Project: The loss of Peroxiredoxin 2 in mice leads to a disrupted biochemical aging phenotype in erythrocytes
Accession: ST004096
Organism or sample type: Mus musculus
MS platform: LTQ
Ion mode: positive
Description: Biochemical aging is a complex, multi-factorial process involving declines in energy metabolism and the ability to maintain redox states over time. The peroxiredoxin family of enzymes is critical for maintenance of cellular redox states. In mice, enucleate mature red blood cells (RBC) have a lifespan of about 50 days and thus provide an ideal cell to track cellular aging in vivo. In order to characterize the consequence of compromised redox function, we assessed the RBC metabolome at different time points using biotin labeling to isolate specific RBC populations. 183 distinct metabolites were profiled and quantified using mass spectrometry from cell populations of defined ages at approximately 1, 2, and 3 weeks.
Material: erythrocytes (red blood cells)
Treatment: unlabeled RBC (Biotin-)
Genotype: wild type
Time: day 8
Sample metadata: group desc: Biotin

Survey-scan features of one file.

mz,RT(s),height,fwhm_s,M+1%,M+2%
380.4,305,1.5e4,14,-,-
425.3,306,7.1e4,4,-,-
415.2,306,6.6e4,2,-,-
716.1,306,5.7e4,2,-,-
299.2,306,5.3e4,4,-,-
844.7,306,3.8e4,2,-,-
816.2,306,3.2e4,4,-,-
838.0,306,3.0e4,1,-,-
714.3,306,2.5e4,2,-,-
504.7,306,2.2e4,3,-,-
380.2,306,1.8e4,2,-,-
674.8,306,1.6e4,2,-,-
731.5,306,1.2e4,5,-,-
854.8,306,7.0e4,2,82,-
528.3,306,4.4e4,2,-,-
460.2,306,4.0e4,4,-,-
558.4,306,3.4e4,3,36,-
563.5,306,3.3e4,2,-,-
515.2,306,3.1e4,2,-,-
525.2,306,2.8e4,5,-,-
488.2,306,2.7e4,2,-,-
848.7,306,2.6e4,4,-,-
645.2,306,2.4e4,6,-,-
461.2,306,2.4e4,6,-,-
502.2,306,2.2e4,6,-,-
658.6,306,1.9e4,4,-,-
544.2,306,1.8e4,2,-,-
565.6,306,1.6e4,2,-,-
786.7,306,6.1e4,2,-,-
450.4,306,6.0e4,3,-,-
784.7,306,5.3e4,2,-,-
453.2,306,4.2e4,3,-,-
614.3,306,2.8e4,3,32,-
514.3,306,1.9e4,10,-,-
772.2,306,1.8e4,5,-,-
710.4,306,1.7e4,2,-,-
701.3,306,1.5e4,3,-,-
512.5,306,1.5e4,4,-,-
493.3,306,1.1e4,6,-,-
760.6,306,1.0e4,3,-,-
665.0,306,1.0e4,3,-,-
330.1,307,7.8e4,5,-,-
813.9,307,4.4e4,3,-,-
735.6,307,2.3e4,2,-,-
490.4,307,2.2e4,3,-,-
536.3,307,1.9e4,5,-,-
698.6,307,1.8e4,3,-,-
144.2,307,1.2e4,11,-,-
423.3,307,8.2e4,2,-,-
399.3,307,6.7e4,4,-,-
421.3,307,6.0e4,2,-,-
798.7,307,5.4e4,3,-,-
823.0,307,5.1e4,2,-,-
273.2,307,5.0e4,5,-,-
782.7,307,4.4e4,2,57,-
458.1,307,4.1e4,2,-,-
323.3,307,3.8e4,11,-,-
310.2,307,3.7e4,2,-,-
800.6,307,3.6e4,3,-,-
650.7,307,3.4e4,3,-,-
459.2,307,3.3e4,4,-,-
838.8,307,3.0e4,3,-,-
797.8,307,3.0e4,2,-,-
309.2,307,2.9e4,5,-,-
707.5,307,2.7e4,4,-,-
430.1,307,2.3e4,2,-,-
485.2,307,1.9e4,7,-,-
666.6,307,1.6e4,3,-,-
618.2,307,1.4e4,6,-,-
734.5,307,1.3e4,4,-,-
128.3,307,9.9e3,3,-,-
440.3,307,7.0e4,2,-,-
312.3,307,3.1e4,6,-,-
832.2,307,3.0e4,6,-,-
470.3,307,2.3e4,6,-,-
444.4,307,2.1e4,5,-,-
831.3,307,1.7e4,3,-,-
414.5,308,7.8e4,2,-,-
835.0,308,7.4e4,3,73,-
104.2,308,6.5e4,2,-,-
825.3,308,6.3e4,2,-,-
452.4,308,5.7e4,2,-,-
663.6,308,5.3e4,3,57,-
619.5,308,4.1e4,4,40,-
393.4,308,3.8e4,4,-,-
840.1,308,3.5e4,2,-,-
839.4,308,3.4e4,3,-,-
305.2,308,3.2e4,10,-,-
451.2,308,3.1e4,3,-,-
235.1,308,2.9e4,10,-,-
816.7,308,2.2e4,4,-,-
584.2,308,2.1e4,2,-,-
457.2,308,2.0e4,7,-,-
715.7,308,1.8e4,2,-,-
752.4,308,1.5e4,4,-,-
122.3,308,1.3e4,3,-,-
597.3,308,1.3e4,4,-,-
335.1,308,5.3e4,4,-,-
331.1,308,4.6e4,4,-,-
659.2,308,3.8e4,2,-,-
749.5,308,3.6e4,2,62,-
314.2,308,3.5e4,5,-,-
654.7,308,2.8e4,4,-,-
699.6,308,2.3e4,4,-,-
548.5,308,2.3e4,3,-,-
242.3,308,2.2e4,5,-,-
850.4,308,2.1e4,3,-,-
565.3,308,1.8e4,3,-,-
564.4,308,1.8e4,4,-,-
550.7,308,1.6e4,4,-,-
610.3,308,1.5e4,3,-,-
574.3,308,1.3e4,4,-,-
216.1,309,7.7e4,3,-,-
258.1,309,6.6e4,2,-,-
306.1,309,5.5e4,3,-,-
272.2,309,4.9e4,6,-,-
505.0,309,4.6e4,2,-,-
388.5,309,4.5e4,3,-,-
345.2,309,3.9e4,3,-,-
311.3,309,3.3e4,4,-,-
679.8,309,3.3e4,2,-,-
748.5,309,3.1e4,3,-,-
390.2,309,3.1e4,3,-,-
465.2,309,3.0e4,4,-,-
366.3,309,2.7e4,5,-,-
222.3,309,2.7e4,4,-,-
257.2,309,2.6e4,4,-,-
308.2,309,2.2e4,8,-,-
406.3,309,2.2e4,3,-,-
657.7,309,2.1e4,4,-,-
474.5,309,2.0e4,2,-,-
380.1,309,1.9e4,2,-,-
656.6,309,1.7e4,4,-,-
720.4,309,1.6e4,7,-,-
530.4,309,1.4e4,6,-,-
469.1,309,1.3e4,2,-,-
364.2,309,6.4e4,3,-,-
409.3,309,6.2e4,5,-,-
477.9,309,5.9e4,5,-,-
369.3,309,4.7e4,2,-,-
718.4,309,3.8e4,4,-,-
221.2,309,3.7e4,4,-,-
449.7,309,3.5e4,2,-,-
464.1,309,3.2e4,5,-,-
520.4,309,2.1e4,6,-,-
578.4,309,2.0e4,5,-,-
609.4,309,1.9e4,3,-,-
849.3,309,1.8e4,4,-,-
290.2,309,1.8e4,7,-,-
630.8,309,1.1e4,2,-,-
387.3,309,6.3e4,2,-,-
292.1,309,5.0e4,3,-,-
103.2,309,4.5e4,23,-,-
365.2,309,4.3e4,2,-,-
526.2,309,4.0e4,3,36,-
676.6,309,3.8e4,3,-,-
313.2,309,3.7e4,10,-,-
479.0,309,3.7e4,4,-,-
833.5,309,3.3e4,5,-,-
586.3,309,2.7e4,5,-,-
541.3,309,2.4e4,3,-,-
481.2,309,2.1e4,5,-,-
553.3,309,2.1e4,3,-,-
616.2,309,2.1e4,3,-,-
663.1,309,2.0e4,2,-,-
600.7,309,1.8e4,3,61,-
644.7,309,1.7e4,3,-,-
276.3,310,8.1e4,2,-,-
319.3,310,6.9e4,2,-,-
329.2,310,6.8e4,3,-,-
243.2,310,6.8e4,2,-,-
320.2,310,4.6e4,2,-,-
677.3,310,4.4e4,4,-,-
504.3,310,4.2e4,3,-,-
289.2,310,4.0e4,5,-,-
328.2,310,3.7e4,5,-,-
696.6,310,3.5e4,3,-,-
535.8,310,3.1e4,3,-,-
334.1,310,2.7e4,5,-,-
534.4,310,2.4e4,5,-,-
486.2,310,2.4e4,4,-,-
192.2,310,1.9e4,2,-,-
633.3,310,1.8e4,5,-,-
590.3,310,1.4e4,3,-,-
754.5,310,5.0e4,2,-,-
537.3,310,4.7e4,4,-,-
621.6,310,4.5e4,3,-,-
270.2,310,3.8e4,3,-,-
756.5,310,3.5e4,2,-,-
271.2,310,3.4e4,4,-,-
575.3,310,3.3e4,3,-,-
848.1,310,2.6e4,4,-,-
539.8,310,2.2e4,4,-,-
507.9,310,2.0e4,2,-,-
716.3,310,1.8e4,2,-,-
398.3,311,7.1e4,2,-,-
351.4,311,4.4e4,2,-,-
434.8,311,3.5e4,2,-,-
567.5,311,2.0e4,3,-,-
787.4,311,1.9e4,5,-,-
175.0,311,7.4e4,2,-,-
477.4,311,7.1e4,2,-,-
472.4,311,5.2e4,2,-,-
721.4,311,4.5e4,3,-,-
468.2,311,4.1e4,4,-,-
800.1,311,4.1e4,4,-,-
380.4,311,2.3e4,2,-,-
141.2,311,1.1e4,3,-,-
340.3,312,7.5e4,4,-,-
489.3,312,6.2e4,2,-,-
379.3,312,5.0e4,2,-,-
374.3,312,4.7e4,3,-,-
708.5,312,4.6e4,3,-,-
433.6,312,3.7e4,2,-,-
209.2,312,3.5e4,12,-,-
465.6,312,3.4e4,6,-,-
429.1,312,3.1e4,2,-,-
658.3,312,3.0e4,2,-,-
473.4,312,2.7e4,4,-,-
577.4,312,2.3e4,2,-,-
703.6,312,2.2e4,3,-,-
644.2,312,2.0e4,4,-,-
723.1,312,2.0e4,2,-,-
842.5,312,1.5e4,6,-,-
462.4,312,1.1e4,4,-,-
363.3,312,6.6e4,2,-,-
437.3,312,6.5e4,2,-,-
344.2,312,6.3e4,2,-,-
341.2,312,6.2e4,4,-,-
810.4,312,5.9e4,4,-,-
724.1,312,5.3e4,2,-,-
741.0,312,5.3e4,2,50,-
339.2,312,4.5e4,4,-,-
663.6,312,3.8e4,2,-,-
765.4,312,3.5e4,4,-,-
490.2,312,3.3e4,3,-,-
880.2,312,2.7e4,3,-,-
453.6,312,2.4e4,4,-,-
742.4,312,2.4e4,5,-,-
635.4,312,2.0e4,3,-,-
172.3,312,3.9e4,13,-,-
800.5,312,3.8e4,4,67,-
735.6,312,3.6e4,4,-,-
602.5,312,2.9e4,3,-,-
789.8,312,2.7e4,4,-,-
458.0,312,2.5e4,5,-,-
803.8,312,2.5e4,6,-,-
712.7,312,2.3e4,7,-,-
743.2,312,2.3e4,4,-,-
788.3,312,1.6e4,4,-,-
471.2,312,1.6e4,5,-,-
132.1,312,1.5e4,2,-,-
558.3,312,1.3e4,4,-,-
790.4,313,8.1e4,3,59,-
281.4,313,5.3e4,2,-,-
320.3,313,5.1e4,3,-,-
822.7,313,3.7e4,2,-,-
312.5,313,2.9e4,3,-,-
453.1,313,2.7e4,5,-,-
684.6,313,2.3e4,3,-,-
674.1,313,2.1e4,4,-,-
771.5,313,1.9e4,4,-,-
487.4,313,1.7e4,3,-,-
584.6,313,1.1e4,3,-,-
593.4,313,9.7e3,3,-,-
810.0,313,7.5e4,2,-,-
235.2,313,6.0e4,4,-,-
825.9,313,5.1e4,5,-,-
466.1,313,4.7e4,6,-,-
808.5,313,4.4e4,3,-,-
772.5,313,4.2e4,2,-,-
679.7,313,3.9e4,2,-,-
250.2,313,2.4e4,4,-,-
722.3,313,2.3e4,3,-,-
820.5,313,2.2e4,6,-,-
232.1,313,2.2e4,15,-,-
461.4,313,2.2e4,6,-,-
652.2,313,2.1e4,2,-,-
238.3,313,2.0e4,7,-,-
854.4,313,1.5e4,2,-,-
483.6,313,1.4e4,5,-,-
792.3,314,6.8e4,11,-,-
432.3,314,6.8e4,3,-,-
840.6,314,5.1e4,3,-,-
804.6,314,4.1e4,3,-,-
814.3,314,3.9e4,4,-,-
449.4,314,3.9e4,3,-,-
601.5,314,3.0e4,5,-,-
605.6,314,2.9e4,3,-,-
268.3,314,2.6e4,2,-,-
518.3,314,2.5e4,4,-,-
682.7,314,2.4e4,5,-,-
496.3,314,2.4e4,6,-,-
508.6,314,2.4e4,4,-,-
641.4,314,2.3e4,4,-,-
448.3,314,2.3e4,2,-,-
729.8,314,2.2e4,3,-,-
328.4,314,2.0e4,2,-,-
612.4,314,1.9e4,2,-,-
219.1,314,1.8e4,5,-,-
819.1,314,1.6e4,4,-,-
758.4,314,1.5e4,3,-,-
368.4,314,7.5e4,8,-,-
291.4,314,7.2e4,1,-,-
217.2,314,4.8e4,4,-,-
211.2,314,3.3e4,8,-,-
714.1,314,2.4e4,2,-,-
564.4,314,2.4e4,10,-,-
544.2,314,2.0e4,4,-,-
123.2,314,1.8e4,8,-,-
598.4,314,1.4e4,3,-,-
132.4,314,9.9e3,4,-,-
259.2,314,7.0e4,4,-,-
363.2,314,6.6e4,2,-,-
366.3,314,6.2e4,4,-,-
265.2,314,4.3e4,3,-,-
186.2,314,3.9e4,20,-,-
568.4,314,3.0e4,2,-,-
170.1,314,2.4e4,9,-,-
350.2,314,2.4e4,7,-,-
725.4,314,2.4e4,3,-,-
788.8,314,1.9e4,4,-,-
535.4,314,1.6e4,11,-,-
264.2,314,1.5e4,2,-,-
365.2,315,6.0e4,2,-,-
213.2,315,5.4e4,7,-,-
805.6,315,5.0e4,3,-,-
715.0,315,4.4e4,2,-,-
786.5,315,4.2e4,5,-,-
160.4,315,4.1e4,2,-,-
364.3,315,4.0e4,2,-,-
242.4,315,3.7e4,3,-,-
241.2,315,3.3e4,15,-,-
789.5,315,2.8e4,5,-,-
591.3,315,2.6e4,8,-,-
505.5,315,2.2e4,5,-,-
711.0,315,2.1e4,3,-,-
835.8,315,7.5e4,3,-,-
239.2,315,4.5e4,5,-,-
171.2,315,4.5e4,23,-,-
837.3,315,4.0e4,2,-,-
310.3,315,3.7e4,7,-,-
796.5,315,3.6e4,3,-,-
808.0,315,2.9e4,2,-,-
595.3,315,2.6e4,7,-,-
153.2,315,2.0e4,10,-,-
802.6,315,1.6e4,5,-,-
537.3,315,1.3e4,3,-,-
835.4,316,7.6e4,2,-,-
572.3,316,6.9e4,2,-,-
833.5,316,6.9e4,5,-,-
674.5,316,4.9e4,2,-,-
839.3,316,4.5e4,4,-,-
600.3,316,4.1e4,3,-,-
738.9,316,3.2e4,4,-,-
737.6,316,3.1e4,3,-,-
586.3,316,2.8e4,4,-,-
225.2,316,2.6e4,6,-,-
552.5,316,2.1e4,5,-,-
683.7,316,1.6e4,6,-,-
570.3,316,1.5e4,4,-,-
266.2,316,1.5e4,5,-,-
483.1,316,4.9e4,4,-,-
267.3,316,4.4e4,4,-,-
255.2,316,4.3e4,2,-,-
438.3,316,3.9e4,5,-,-
868.0,316,3.4e4,2,-,-
574.1,316,2.4e4,3,-,-
877.8,316,2.1e4,5,-,-
190.2,316,1.9e4,9,-,-
578.2,316,1.9e4,4,-,-
824.3,316,1.8e4,3,-,-
194.4,316,1.6e4,6,-,-
603.9,316,1.4e4,3,-,-
145.1,316,1.4e4,3,-,-
862.2,316,7.9e4,2,-,-
753.8,316,7.6e4,2,-,-
788.4,316,7.3e4,2,-,-
337.3,316,5.7e4,6,-,-
168.1,316,4.2e4,23,-,-
866.3,316,4.0e4,4,80,-
850.0,316,2.8e4,3,75,-
722.7,316,2.7e4,2,-,-
649.3,316,2.3e4,2,-,-
903.6,316,1.8e4,4,-,-
244.1,317,5.3e4,6,-,-
164.3,317,4.6e4,13,-,-
700.7,317,4.1e4,4,-,-
837.0,317,3.6e4,6,-,-
481.3,317,3.4e4,8,-,-
904.9,317,2.3e4,2,-,-
134.4,317,1.6e4,3,-,-
513.3,317,1.5e4,5,-,-
526.4,317,1.4e4,4,-,-
747.7,317,5.7e4,2,-,-
155.1,317,2.3e4,11,-,-
767.3,317,2.1e4,6,-,-
333.5,317,1.5e4,4,-,-
462.7,317,1.1e4,3,-,-
289.2,318,5.2e4,4,-,-
